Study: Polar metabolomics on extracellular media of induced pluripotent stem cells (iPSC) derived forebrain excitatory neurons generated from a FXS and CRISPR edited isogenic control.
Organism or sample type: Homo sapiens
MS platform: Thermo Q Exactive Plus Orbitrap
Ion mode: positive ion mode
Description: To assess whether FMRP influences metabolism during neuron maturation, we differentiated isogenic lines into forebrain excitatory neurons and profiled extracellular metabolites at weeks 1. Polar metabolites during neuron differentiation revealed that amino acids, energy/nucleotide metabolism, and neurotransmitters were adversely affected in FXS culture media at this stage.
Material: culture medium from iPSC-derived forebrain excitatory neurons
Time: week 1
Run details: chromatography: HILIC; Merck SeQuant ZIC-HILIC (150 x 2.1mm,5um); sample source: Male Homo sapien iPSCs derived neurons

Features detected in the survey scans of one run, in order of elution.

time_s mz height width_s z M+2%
626 265.126 9.8e4 25 - -
626 186.944 8.2e4 51 - -
626 222.921 8.0e4 29 - -
626 156.084 5.1e4 19 - -
626 205.004 3.6e4 35 - -
626 183.078 3.6e4 13 - -
626 198.906 3.2e4 32 - -
628 164.930 1.8e5 52 - -
628 162.929 5.7e4 52 - -
628 195.974 5.2e4 19 - -
628 140.071 3.9e4 54 - -
628 188.129 3.8e4 147 - -
628 232.040 3.5e4 25 - -
628 303.921 3.4e4 36 - -
628 169.072 2.7e4 16 - -
628 137.107 2.7e4 31 - -
628 196.133 2.4e4 22 - -
628 244.902 2.2e4 17 - -
629 100.112 3.4e5 33 - -
629 142.948 2.4e5 55 - -
629 124.041 1.6e5 16 - -
629 201.973 1.1e5 49 - -
629 217.950 1.1e5 55 - -
629 118.082 7.5e4 12 - -
629 181.030 5.0e4 73 - -
629 226.936 3.6e4 41 - -
630 442.147 2.6e5 12 1 -
630 295.094 1.2e5 12 - -
630 223.954 8.6e4 28 - -
632 128.144 2.3e4 16 - -
633 95.061 4.7e5 7 - -
633 94.066 1.0e5 31 - -
633 464.129 7.6e4 13 - -
633 201.984 5.5e4 17 - -
633 239.149 3.7e4 135 - -
633 106.053 3.5e4 79 - -
633 183.113 2.8e4 33 - -
635 202.922 7.7e4 52 - -
635 123.069 6.1e4 12 - -
635 239.932 5.9e4 51 - -
635 140.021 3.3e4 44 - -
635 190.134 3.1e4 22 - -
635 336.092 3.0e4 7 - -
635 100.025 2.9e4 26 - -
635 326.280 2.6e4 57 - -
635 238.180 2.4e4 7 - -
636 128.954 3.9e5 57 - -
636 155.082 3.8e4 22 - -
636 238.898 3.6e4 29 - -
636 160.116 2.5e4 32 - -
638 156.070 3.8e4 26 - -
638 212.087 2.9e4 9 - -
638 204.007 2.8e4 25 - -
638 242.999 2.8e4 16 - -
638 203.184 2.6e4 9 - -
638 132.056 2.0e4 12 - -
638 200.201 2.0e4 10 - -
639 118.082 8.3e4 26 - -
639 175.144 5.2e4 28 - -
639 149.082 5.0e4 66 - -
639 204.066 4.0e4 10 - -
639 345.127 3.7e4 9 - -
639 220.040 3.1e4 34 - -
639 183.975 3.1e4 17 - -
639 105.074 3.1e4 60 - -
639 133.097 2.7e4 20 - -
639 212.033 2.5e4 20 - -
639 195.113 2.5e4 13 - -
639 261.088 2.5e4 20 - -
639 176.924 2.3e4 10 - -
639 171.145 2.3e4 10 - -
641 173.129 4.5e4 34 - -
641 167.093 3.8e4 61 - -
641 153.066 3.4e4 33 - -
641 118.099 2.7e4 20 - -
641 203.107 2.7e4 22 - -
641 170.129 2.3e4 58 - -
642 323.145 9.7e4 19 - -
642 181.097 3.3e4 64 - -
642 150.091 3.0e4 105 - -
642 142.052 2.8e4 31 - -
642 170.093 2.7e4 54 - -
642 263.096 2.5e4 19 - -
642 108.081 2.4e4 41 - -
642 135.092 2.0e4 19 - -
644 212.105 3.8e4 13 - -
645 206.025 3.3e4 31 - -
645 124.112 3.2e4 67 - -
645 228.123 2.4e4 16 - -
646 300.969 1.6e5 18 - -
646 134.118 1.4e5 25 - -
646 89.108 6.2e4 64 - -
646 118.092 3.7e4 125 - -
646 169.097 3.2e4 32 - -
646 276.975 3.1e4 23 - -
646 118.073 2.8e4 26 - -
646 234.918 2.4e4 17 - -
646 117.139 1.8e4 20 - -
648 168.102 3.2e4 138 - -
648 150.066 2.4e4 31 - -
649 122.007 9.8e4 57 - -
649 320.001 5.2e4 16 - -
649 357.961 4.4e4 9 - -
649 322.951 4.3e4 10 - -
649 187.108 2.6e4 19 - -
649 274.032 2.3e4 19 - -
649 103.055 2.3e4 17 - -
649 198.087 2.1e4 31 - -
649 175.098 1.9e4 13 - -
651 257.006 1.9e5 29 - -
651 278.987 1.7e5 31 - -
651 341.983 4.2e4 15 - -
651 335.979 3.4e4 10 - -
651 165.071 2.7e4 35 - -
651 241.180 2.7e4 26 - -
651 186.149 1.9e4 10 - -
652 148.087 4.0e4 18 - -
652 167.013 3.4e4 48 - -
652 220.097 2.4e4 38 - -
654 111.056 4.9e5 20 - -
654 75.100 3.4e5 12 - -
654 118.090 7.7e4 70 - -
654 118.082 7.6e4 29 - -
654 154.098 3.8e4 108 - -
654 239.923 3.0e4 7 - -
654 211.029 2.5e4 10 - -
654 94.046 2.1e4 15 - -
655 212.084 5.4e4 9 - -
655 146.060 2.6e4 16 - -
655 283.165 2.3e4 22 - -
655 118.069 2.2e4 19 - -
655 98.985 2.1e4 37 - -
657 164.921 2.0e5 29 - -
657 240.957 7.6e4 9 - -
657 233.124 5.8e4 42 - -
657 223.945 5.7e4 7 - -
657 194.137 2.9e4 125 - -
657 420.919 2.7e4 13 - -
657 398.265 2.1e4 22 - -
658 202.997 1.6e5 23 - -
658 316.951 3.3e4 23 - -
658 398.937 3.2e4 18 - -
658 74.091 3.0e4 25 - -
658 112.040 2.8e4 12 - -
658 147.065 2.7e4 38 - -
658 250.093 2.5e4 7 - -
658 429.278 2.5e4 15 - -
658 358.233 2.2e4 19 - -
658 319.879 2.1e4 6 - -
660 244.024 9.8e4 23 - -
660 127.123 9.1e4 36 - -
660 212.087 5.3e4 25 - -
660 221.008 4.7e4 25 - -
660 281.920 4.4e4 19 - -
660 215.094 3.7e4 80 - -
660 166.014 3.7e4 15 - -
660 376.820 3.2e4 15 - -
660 160.097 3.1e4 135 - -
660 213.123 2.7e4 32 - -
660 264.884 2.5e4 13 - -
660 187.108 2.4e4 26 - -
661 260.001 1.0e5 23 - -
661 183.965 8.4e4 22 - -
661 174.076 7.4e4 19 - -
661 212.084 6.5e4 52 - -
661 338.924 4.0e4 19 - -
661 220.916 2.9e4 18 - -
661 158.165 2.7e4 16 - -
661 234.149 2.5e4 74 - -
661 278.862 2.3e4 19 - -
663 120.066 2.1e5 54 - -
663 382.836 5.5e4 19 - -
663 166.123 4.0e4 171 - -
663 371.864 3.7e4 12 - -
663 481.903 3.2e4 7 - -
663 227.102 3.1e4 60 - -
663 475.837 3.1e4 12 - -
663 232.118 2.9e4 25 - -
663 173.165 2.5e4 31 - -
663 212.165 1.9e4 10 - -
664 142.939 3.6e5 22 - -
664 465.925 5.8e4 9 - -
664 350.932 4.5e4 10 - -
664 324.217 2.7e4 12 - -
664 405.913 2.6e4 15 - -
665 366.909 5.1e4 12 - -
665 190.071 3.4e4 9 - -
665 391.958 2.9e4 10 - -
665 486.858 2.6e4 12 - -
665 208.170 2.5e4 23 - -
665 252.977 2.3e4 7 - -
665 368.942 1.9e4 7 - -
665 119.093 1.6e4 7 - -
667 292.942 1.1e5 16 - -
667 276.964 6.7e4 16 - -
667 401.869 5.1e4 15 - -
667 470.881 4.7e4 12 - -
667 285.964 4.3e4 15 - -
667 104.037 2.8e4 73 - -
667 228.123 2.7e4 19 - -
